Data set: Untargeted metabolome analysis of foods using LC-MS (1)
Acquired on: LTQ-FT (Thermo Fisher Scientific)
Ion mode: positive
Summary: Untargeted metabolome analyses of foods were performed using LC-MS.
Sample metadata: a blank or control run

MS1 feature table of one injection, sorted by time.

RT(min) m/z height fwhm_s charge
78.00 387.219 2.3e3 8 -
78.04 390.267 3.6e3 33 1
78.04 360.238 2.6e3 40 -
78.07 355.230 4.1e3 17 -
78.07 612.373 3.1e3 15 -
78.07 378.248 2.8e3 34 -
78.11 365.272 3.7e3 15 -
78.14 344.269 3.4e3 46 -
78.14 369.224 2.9e3 8 -
78.14 347.262 2.5e3 45 -
78.18 452.248 3.7e3 10 -
78.18 390.267 3.2e3 13 -
78.18 329.232 2.7e3 25 -
78.21 512.272 3.2e3 23 -
78.21 283.263 2.7e3 37 -
78.21 789.174 2.7e3 21 -
78.21 424.951 2.4e3 25 -
78.21 254.089 2.2e3 10 -
78.28 355.229 4.7e3 10 -
78.28 360.274 3.1e3 35 -
78.28 458.278 2.9e3 40 -
78.28 345.281 2.7e3 17 -
78.28 448.257 2.3e3 77 -
78.32 426.288 5.6e3 46 -
78.32 283.263 2.3e3 8 -
78.32 362.253 2.2e3 77 -
78.32 565.606 2.2e3 20 -
78.35 690.531 4.4e3 27 -
78.35 198.185 2.7e3 27 -
78.35 449.940 2.5e3 290 -
78.35 516.724 2.4e3 56 -
78.35 369.224 2.4e3 23 -
78.35 332.279 2.3e3 45 -
78.38 452.249 5.0e3 13 -
78.42 355.230 3.8e3 18 -
78.42 269.211 3.5e3 41 -
78.42 613.813 3.2e3 14 -
78.42 1381.012 2.8e3 19 -
78.46 249.206 3.7e3 72 -
78.46 394.599 2.2e3 17 -
78.49 342.254 2.6e3 33 -
78.52 452.249 3.7e3 12 -
78.52 1110.441 2.8e3 14 -
78.52 381.243 2.6e3 35 -
78.52 413.232 2.3e3 18 -
78.59 690.573 3.6e3 18 -
78.62 422.293 3.4e3 33 -
78.62 378.248 3.2e3 16 -
78.62 345.281 2.9e3 28 -
78.66 613.823 4.0e3 18 -
78.66 394.605 2.6e3 12 -
78.69 690.546 4.3e3 33 -
78.69 535.837 3.4e3 6 -
78.69 424.960 2.7e3 20 -
78.69 254.089 2.5e3 37 -
78.69 520.085 2.1e3 225 -
78.73 378.248 4.3e3 54 -
78.73 329.287 2.4e3 10 -
78.73 313.237 2.3e3 31 -
78.73 328.274 2.2e3 10 -
78.76 378.285 5.1e3 45 -
78.76 390.303 3.2e3 83 -
78.79 458.278 2.9e3 20 -
78.79 392.287 2.6e3 24 -
78.83 422.256 2.3e3 23 -
78.83 329.232 2.1e3 12 -
78.86 360.264 2.5e3 48 -
78.89 355.230 3.5e3 21 -
78.89 1110.451 2.8e3 37 -
78.93 357.245 4.0e3 39 -
78.93 360.274 3.6e3 56 -
78.93 332.279 2.6e3 12 -
78.96 440.267 4.6e3 69 -
79.00 297.242 4.8e3 41 -
79.04 344.269 4.0e3 17 -
79.04 345.282 3.3e3 27 -
79.04 271.208 2.4e3 19 -
79.04 458.277 2.3e3 12 -
79.07 332.279 3.1e3 19 -
79.07 295.227 2.9e3 12 -
79.10 357.245 3.6e3 17 -
79.10 552.418 2.9e3 67 -
79.10 452.249 2.8e3 27 -
79.10 844.083 2.3e3 37 -
79.10 293.211 2.2e3 52 -
79.14 355.230 4.0e3 17 -
79.14 392.287 2.7e3 21 -
79.14 360.238 2.4e3 27 -
79.14 328.248 2.1e3 31 -
79.18 440.267 4.3e3 38 -
79.18 369.224 2.2e3 25 -
79.21 297.242 5.4e3 11 1
79.21 458.278 3.4e3 54 -
79.21 313.237 3.1e3 19 -
79.21 394.589 2.7e3 23 -
79.21 342.254 2.7e3 48 -
79.21 450.786 2.2e3 117 -
79.31 344.269 4.9e3 23 -
79.31 328.274 2.3e3 29 -
79.31 351.214 2.2e3 10 -
79.35 373.237 2.2e3 15 -
79.35 387.219 2.2e3 10 -
79.38 378.285 4.8e3 97 -
79.38 381.243 3.8e3 50 -
79.38 342.254 3.4e3 27 -
79.38 313.237 3.1e3 31 -
79.38 392.287 2.8e3 46 -
79.38 355.229 2.8e3 17 -
79.38 329.232 2.2e3 46 -
79.42 283.263 3.1e3 48 -
79.42 424.941 2.4e3 56 -
79.45 690.529 4.2e3 44 -
79.45 394.596 3.3e3 34 -
79.45 552.431 3.2e3 25 -
79.45 789.176 2.8e3 38 -
79.45 254.089 2.6e3 9 -
79.45 422.256 2.4e3 9 -
79.45 413.233 2.3e3 40 -
79.49 613.814 3.4e3 27 -
79.49 424.952 2.4e3 25 -
79.49 394.600 2.2e3 19 -
79.52 330.264 2.3e3 29 -
79.52 327.216 2.2e3 36 -
79.52 399.253 2.2e3 78 -
79.56 345.282 4.0e3 17 -
79.56 355.230 3.4e3 36 -
79.56 269.211 2.3e3 27 -
79.60 565.606 2.2e3 23 -
79.63 332.279 3.6e3 36 -
79.63 750.984 2.9e3 412 -
79.63 360.274 2.4e3 19 -
79.63 287.047 2.2e3 23 -
79.70 394.584 2.7e3 15 -
79.70 789.153 2.6e3 15 -
79.70 520.964 2.2e3 44 -
79.73 378.212 3.8e3 10 -
79.73 198.185 3.0e3 17 -
79.73 413.232 2.7e3 8 -
79.73 295.226 2.2e3 23 -
79.77 422.256 3.3e3 34 -
79.77 392.286 3.0e3 25 -
79.77 1110.496 2.7e3 27 -
79.77 552.422 2.6e3 21 -
79.77 460.355 2.4e3 23 -
79.80 613.803 3.7e3 27 -
79.80 424.945 2.7e3 65 -
79.84 271.209 4.6e3 21 -
79.84 360.264 2.5e3 36 -
79.84 844.082 2.3e3 34 -
79.87 440.267 4.0e3 17 -
79.87 427.291 2.4e3 25 -
79.90 613.790 3.6e3 13 -
79.90 283.263 3.1e3 40 -
79.90 413.233 2.7e3 8 -
79.90 329.232 2.5e3 48 -
79.94 295.226 2.5e3 17 -
79.94 269.211 2.4e3 25 -
79.97 519.959 2.2e3 92 -
80.01 373.240 5.5e3 17 -
80.01 440.267 4.8e3 51 -
80.01 271.209 4.8e3 30 -
80.01 342.254 3.3e3 25 -
80.05 360.274 3.6e3 21 -
80.05 558.581 2.3e3 17 -
80.12 297.242 5.7e3 8 -
80.12 690.547 3.7e3 15 -
80.12 345.282 3.5e3 48 -
80.12 325.210 2.5e3 36 -
80.12 387.219 2.3e3 36 -
80.16 613.824 3.9e3 17 -
80.16 355.230 3.8e3 11 -
80.16 378.248 3.4e3 117 -
80.16 458.278 3.1e3 13 -
80.16 392.287 2.6e3 38 -
80.19 426.288 5.7e3 15 -
80.19 332.279 3.1e3 36 -
80.22 422.256 3.1e3 30 -
80.22 269.211 3.1e3 47 -
80.22 344.269 2.7e3 17 -
80.26 373.240 5.6e3 17 -
80.26 369.224 2.6e3 26 -
80.30 394.589 2.4e3 59 -
80.33 613.799 3.4e3 21 -
80.33 424.943 2.8e3 21 -
80.33 559.883 2.4e3 227 -
80.37 357.245 3.1e3 44 -
80.37 458.278 2.7e3 34 -
80.37 295.227 2.5e3 38 -
80.37 454.282 2.2e3 36 -
80.40 373.240 5.1e3 21 -
80.40 789.156 2.7e3 28 -
80.40 1110.548 2.2e3 34 -
80.44 360.274 3.3e3 25 -
80.44 377.291 2.8e3 95 -
80.44 552.411 2.6e3 48 -
80.44 564.272 2.3e3 26 -
80.51 357.245 2.8e3 15 -
80.55 426.288 5.4e3 9 -
80.55 313.237 2.9e3 28 -
80.55 957.120 2.5e3 188 -
80.58 360.274 3.4e3 17 -
80.58 392.286 2.4e3 13 -
80.62 332.279 3.8e3 23 -
80.62 552.404 3.0e3 34 -
80.62 399.253 2.3e3 26 -
80.62 1221.991 2.3e3 29 -
80.65 283.263 3.5e3 38 -
80.65 329.232 3.1e3 36 -
80.69 390.303 4.1e3 66 -
80.69 422.256 2.1e3 15 -
80.72 390.266 2.2e3 70 -
80.76 357.245 3.3e3 12 -
80.76 304.248 2.3e3 47 -
80.79 390.303 3.6e3 17 -
80.79 424.936 2.3e3 31 -
80.83 440.267 4.7e3 23 -
80.83 613.785 3.6e3 47 -
80.83 690.503 3.3e3 40 -
80.83 789.140 2.5e3 27 -
80.86 564.273 2.5e3 23 -
80.90 360.274 4.0e3 60 -
80.90 347.262 2.7e3 68 -
80.90 283.263 2.5e3 15 -
80.93 373.240 5.5e3 21 1
80.93 1110.564 2.3e3 14 -
80.96 355.230 4.0e3 46 -
80.96 422.257 3.0e3 43 -
80.96 413.232 2.8e3 29 -
80.96 328.275 2.6e3 15 -
81.00 749.420 2.9e3 658 -
81.03 458.278 3.6e3 33 -
81.03 613.769 3.3e3 19 -
81.11 373.240 5.2e3 16 -
81.14 357.245 4.2e3 17 -
81.14 345.281 2.8e3 54 -
81.17 390.303 4.2e3 14 1
81.17 690.527 3.8e3 18 -
81.17 332.279 3.1e3 35 -
81.17 394.592 2.8e3 20 -
81.17 377.291 2.7e3 19 -
81.17 313.237 2.7e3 31 -
81.17 360.264 2.4e3 17 -
81.20 345.282 3.0e3 45 -
81.20 431.243 2.4e3 14 -
81.24 613.792 4.3e3 19 -
81.24 690.513 3.6e3 23 -
81.24 394.582 2.7e3 12 -
81.27 394.587 2.2e3 25 -
81.31 613.804 4.3e3 14 -
81.31 283.263 3.4e3 51 -
81.31 392.287 3.0e3 8 -
81.31 360.264 2.2e3 31 -
81.34 269.211 2.4e3 27 -
81.34 266.232 2.2e3 16 -
81.38 381.243 4.1e3 67 -
81.38 378.285 4.1e3 83 -
81.38 399.253 2.5e3 31 -
81.38 789.186 2.3e3 12 -
81.41 373.240 5.3e3 12 -
81.41 440.267 4.9e3 18 -
81.41 342.254 3.3e3 102 -
81.44 311.221 5.7e3 23 -
81.44 690.538 4.0e3 27 -
81.44 377.291 3.1e3 31 -
81.44 552.437 2.9e3 41 -
81.44 323.240 2.2e3 49 -
81.48 269.211 2.3e3 15 -
81.51 390.303 4.2e3 35 -
81.51 332.279 2.9e3 20 -
81.51 328.248 2.5e3 24 -
81.55 357.245 3.2e3 39 -
81.55 392.287 3.0e3 47 -
81.55 422.257 2.4e3 12 -
81.55 520.966 2.2e3 59 -
81.58 373.240 5.5e3 14 -
81.58 329.232 3.3e3 45 -
81.62 345.281 3.9e3 10 -
81.62 313.237 2.8e3 47 -
81.65 613.816 3.8e3 47 -
81.65 314.341 3.8e3 8 -
81.65 458.278 3.1e3 24 -
81.65 355.230 2.9e3 41 -
81.65 387.219 2.2e3 60 -
81.68 332.279 3.4e3 19 -
81.68 422.293 3.1e3 68 -
81.68 269.211 2.7e3 16 -
81.72 323.240 2.5e3 43 -
81.72 325.210 2.4e3 52 -
81.72 266.232 2.4e3 13 -
81.79 347.262 2.5e3 64 -
81.79 517.590 2.5e3 66 -
81.79 360.264 2.4e3 25 -
81.82 297.242 5.4e3 23 1
81.82 789.191 3.0e3 19 -
81.86 373.240 5.4e3 27 -
81.86 345.282 3.9e3 23 -
81.86 690.545 3.8e3 14 -
81.89 440.267 5.1e3 29 -
81.89 269.211 2.8e3 25 -
81.89 328.248 2.5e3 33 -
81.93 399.253 2.4e3 37 -
81.96 346.255 2.2e3 29 -
81.99 360.274 3.3e3 37 -
81.99 458.277 3.1e3 17 -
81.99 394.600 2.6e3 53 -
81.99 392.287 2.5e3 43 -
81.99 552.430 2.4e3 10 -
82.06 394.585 3.1e3 28 -
82.06 458.277 2.5e3 27 -
82.09 690.516 4.3e3 16 -
82.09 564.717 3.0e3 389 -
82.09 281.247 2.9e3 62 -
82.09 789.154 2.8e3 14 -
82.09 227.200 2.5e3 22 -
82.09 516.722 2.3e3 29 -
82.13 472.257 2.9e3 59 -
82.13 552.417 2.6e3 12 -
82.13 357.245 2.6e3 20 -
82.16 381.243 3.7e3 43 -
82.16 345.281 3.2e3 25 -
82.16 283.263 2.9e3 14 -
82.16 377.290 2.6e3 31 -
82.20 375.366 3.5e3 10 -
82.20 332.279 3.4e3 18 -
82.20 558.577 2.3e3 20 -
82.23 295.226 2.7e3 62 -
82.34 1110.588 2.3e3 8 -
82.34 329.232 2.3e3 18 -
82.37 325.210 2.2e3 25 -
82.40 332.279 3.8e3 14 -
82.40 355.230 2.6e3 30 -
82.40 394.580 2.4e3 27 -
82.40 424.931 2.3e3 33 -
82.44 281.247 3.3e3 17 -
82.44 458.278 3.1e3 29 -
82.44 789.154 2.8e3 12 -
82.44 360.264 2.7e3 19 -
82.44 378.285 2.6e3 25 -
82.44 330.263 2.5e3 16 -
82.44 323.240 2.2e3 29 -
82.47 381.243 3.9e3 25 -
82.47 249.206 3.5e3 64 -
82.47 269.211 3.4e3 19 -
82.47 315.093 3.3e3 19 -
82.47 413.233 2.6e3 48 -
82.47 390.267 2.5e3 19 1
82.50 342.254 4.4e3 53 -
82.50 313.237 2.7e3 68 -
82.54 422.257 2.9e3 33 -
82.54 329.287 2.4e3 11 -
82.58 613.807 4.1e3 17 -
82.58 422.293 3.7e3 43 -
82.58 512.273 3.7e3 8 -
82.58 535.837 3.3e3 11 -
82.58 394.596 2.2e3 8 -
82.64 283.263 4.3e3 29 -
82.64 377.291 3.3e3 33 -
82.64 198.185 2.4e3 70 -
82.64 472.257 2.3e3 27 -
82.71 458.278 3.3e3 12 -
82.71 285.224 2.3e3 19 -
82.75 690.512 4.2e3 68 -
82.78 342.253 4.8e3 15 -
82.78 613.789 4.0e3 59 -
82.78 613.781 2.1e3 12 -
82.82 329.232 3.1e3 41 -
82.82 378.284 3.1e3 17 -
82.82 1380.973 2.7e3 10 -
82.82 472.257 2.5e3 34 -
82.82 295.227 2.5e3 36 -
82.82 394.586 2.3e3 33 -
82.85 332.279 4.5e3 33 -
82.85 195.101 3.6e3 26 -
82.85 1110.628 2.6e3 27 -
82.85 392.283 2.3e3 52 -
82.89 381.243 4.5e3 21 -
82.89 357.245 3.2e3 33 -
82.89 281.247 3.1e3 27 -
82.92 195.102 4.6e3 29 -
82.92 355.229 3.1e3 53 -
82.92 789.162 3.0e3 28 -
82.92 520.085 2.4e3 193 -
82.96 519.960 2.4e3 356 -
82.96 404.319 2.2e3 64 -
82.99 690.519 4.2e3 22 -
82.99 394.590 3.1e3 37 -
82.99 424.939 2.8e3 30 -
82.99 448.258 2.2e3 312 -
83.03 440.267 5.3e3 26 -
83.03 458.278 3.8e3 18 -
83.03 422.293 3.6e3 22 -
83.03 283.263 3.2e3 24 -
83.09 390.303 5.7e3 65 1
83.09 311.221 5.0e3 12 -
83.09 357.245 2.9e3 16 -
83.09 413.232 2.7e3 28 -
83.12 395.301 2.1e3 57 -
83.15 1110.651 2.9e3 34 -
83.15 424.936 2.4e3 98 -
83.15 460.350 2.3e3 55 -
